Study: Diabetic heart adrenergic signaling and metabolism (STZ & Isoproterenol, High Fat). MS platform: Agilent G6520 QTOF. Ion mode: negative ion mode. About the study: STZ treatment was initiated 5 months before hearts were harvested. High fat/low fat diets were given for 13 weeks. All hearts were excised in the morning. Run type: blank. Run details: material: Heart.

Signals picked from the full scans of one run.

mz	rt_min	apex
286.889	11.78	6.6e3
310.865	11.99	8.4e3
135.022	12.09	3.1e4
191.046	12.23	2.4e4
262.861	12.24	7.2e3
378.226	12.26	6.1e3
181.025	12.36	6.2e3
179.047	12.41	1.2e4
244.894	12.42	7.3e3
165.032	12.49	6.9e3
204.903	12.51	2.6e4
326.838	12.51	8.9e3
145.090	12.62	4.0e4
195.041	12.77	8.8e3
131.075	12.82	2.1e4
260.868	12.94	8.2e3
220.877	12.97	2.6e4
278.835	12.99	7.2e3
342.812	13.22	8.0e3
276.841	13.22	6.5e3
193.026	13.37	7.3e3
595.471	13.49	1.2e4
593.457	13.54	1.6e4
167.012	13.55	3.3e5
188.993	13.55	2.0e4
335.035	13.55	1.9e4
372.990	13.55	8.9e3
357.017	13.55	7.6e3
244.957	13.55	6.3e3
326.899	13.55	6.2e3
124.008	13.57	2.3e4
204.966	13.57	1.8e4
594.460	13.60	6.3e3
132.022	13.77	8.5e3
168.018	13.83	2.8e4
128.028	13.83	1.6e4
102.050	13.83	1.3e4
146.038	13.85	1.0e5
183.992	13.85	2.6e4
305.927	13.87	7.2e3
591.441	13.95	6.9e3
236.850	14.13	1.2e4
154.910	14.15	6.6e3
138.934	14.40	1.2e4
445.316	14.48	1.1e4
537.396	14.56	9.0e3
467.356	14.98	1.1e4
238.066	15.51	1.0e4
254.611	15.97	7.7e3
224.051	16.09	3.7e4
225.055	16.09	1.1e4
246.064	16.11	6.9e3
309.088	17.80	1.3e4
390.989	17.81	9.6e3
406.964	17.81	8.7e3
366.972	17.83	5.2e4
350.998	17.85	1.1e5
703.007	17.85	1.4e4
718.979	17.86	2.0e4
311.006	17.86	1.8e4
516.012	17.86	7.2e3
523.999	17.86	6.5e3
285.027	17.88	1.0e4
283.012	17.90	2.3e4
505.022	17.90	1.8e4
678.021	17.90	7.1e3
329.017	17.91	9.1e5
659.046	17.91	3.6e5
681.026	17.91	7.4e4
696.998	17.91	5.9e4
989.075	17.91	5.5e4
494.032	17.91	2.5e4
1027.025	17.91	2.0e4
333.010	17.91	2.0e4
670.036	17.91	1.7e4
663.039	17.91	1.4e4
284.019	17.91	1.1e4
513.008	17.91	9.9e3
215.057	17.93	2.4e4
1011.053	17.93	2.0e4
239.024	17.93	1.6e4
1049.005	17.93	9.5e3
545.085	17.93	8.8e3
169.968	17.93	8.3e3
273.061	17.93	7.4e3
505.523	17.95	6.9e3
164.003	17.98	3.0e4
662.048	17.98	7.2e3
159.105	18.00	1.0e4
1012.055	18.00	8.0e3
683.026	18.00	7.1e3
267.023	18.00	6.6e3
291.071	18.03	7.2e5
643.069	18.05	5.6e4
665.049	18.05	1.4e4
973.098	18.05	1.2e4
335.021	18.05	1.1e4
313.040	18.06	1.2e5
247.082	18.06	1.3e4
658.043	18.11	1.6e4
666.534	18.11	8.9e3
1042.001	18.11	8.7e3
696.001	18.13	2.6e4
1004.050	18.13	2.0e4
253.999	18.13	1.0e4
988.073	18.13	6.2e3
343.992	18.14	2.9e5
688.999	18.14	2.0e4
711.975	18.14	1.3e4
1026.028	18.14	1.0e4
674.021	18.16	1.1e5
1019.027	18.16	9.4e3
368.985	18.58	6.6e3
255.075	18.66	7.2e3
309.088	18.97	1.5e4
748.929	19.07	8.1e3
256.013	19.07	7.9e3
383.962	19.07	6.8e3
405.963	19.07	6.4e3
1033.998	19.09	1.7e4
325.981	19.09	9.0e3
343.992	19.11	6.4e5
291.071	19.11	3.0e5
688.995	19.11	1.2e5
365.972	19.11	7.8e4
710.975	19.11	4.5e4
381.946	19.11	3.1e4
253.998	19.11	2.1e4
732.955	19.11	1.1e4
1055.978	19.11	9.2e3
726.948	19.12	1.7e4
300.003	19.14	7.7e3
1035.001	19.14	6.4e3
239.081	19.16	2.3e4
267.111	19.26	1.4e4
383.966	19.29	1.0e4
346.989	19.45	4.0e4
691.992	19.45	8.7e3
368.976	19.47	7.0e3
117.012	19.49	1.1e4
352.984	19.50	9.0e3
318.965	19.55	1.0e4
114.997	19.55	6.3e3
137.020	19.57	1.3e4
236.977	19.57	7.0e3
133.006	19.59	1.6e4
314.952	19.59	1.2e4
119.022	19.62	7.0e3
147.021	19.69	5.5e4
250.992	19.69	7.5e3
265.030	19.85	9.0e3
232.913	19.92	6.7e3
291.070	20.02	1.8e5
441.955	20.02	6.7e3
426.980	20.03	7.3e3
118.935	20.05	1.2e4
389.035	20.07	3.4e4
252.902	20.08	1.3e4
292.073	20.10	2.2e4
315.037	20.22	1.0e4
313.039	20.23	5.0e4
335.020	20.28	1.0e4
314.040	20.30	1.2e4
198.944	20.35	7.5e3
366.912	20.35	6.3e3
288.936	20.37	2.1e4
232.913	20.45	1.0e4
261.060	20.50	1.0e4
291.070	20.53	1.7e5
361.059	20.53	2.9e4
346.040	20.53	2.4e4
254.969	20.55	7.3e4
175.019	20.57	1.2e4
198.907	20.62	7.5e3
112.930	20.63	1.2e5
405.011	20.63	3.2e4
114.927	20.65	1.3e4
216.917	20.65	1.2e4
1033.906	20.65	6.7e3
174.937	20.78	8.4e3
291.071	20.80	2.4e5
261.061	20.88	3.3e4
137.017	20.95	9.5e3
216.970	20.95	7.9e3
260.996	21.16	1.1e4
272.871	21.56	2.5e4
116.922	21.56	1.3e4
136.884	21.56	1.1e4
194.896	21.58	6.1e4
134.887	21.58	3.0e4
347.025	21.58	2.9e4
176.886	21.58	1.5e4
195.896	21.58	1.0e4
196.894	21.59	6.1e3
291.070	21.94	1.3e5
232.913	22.14	2.4e4
286.899	22.14	7.1e3
205.025	22.22	9.4e3
191.010	22.51	2.5e5
111.002	22.54	5.2e4
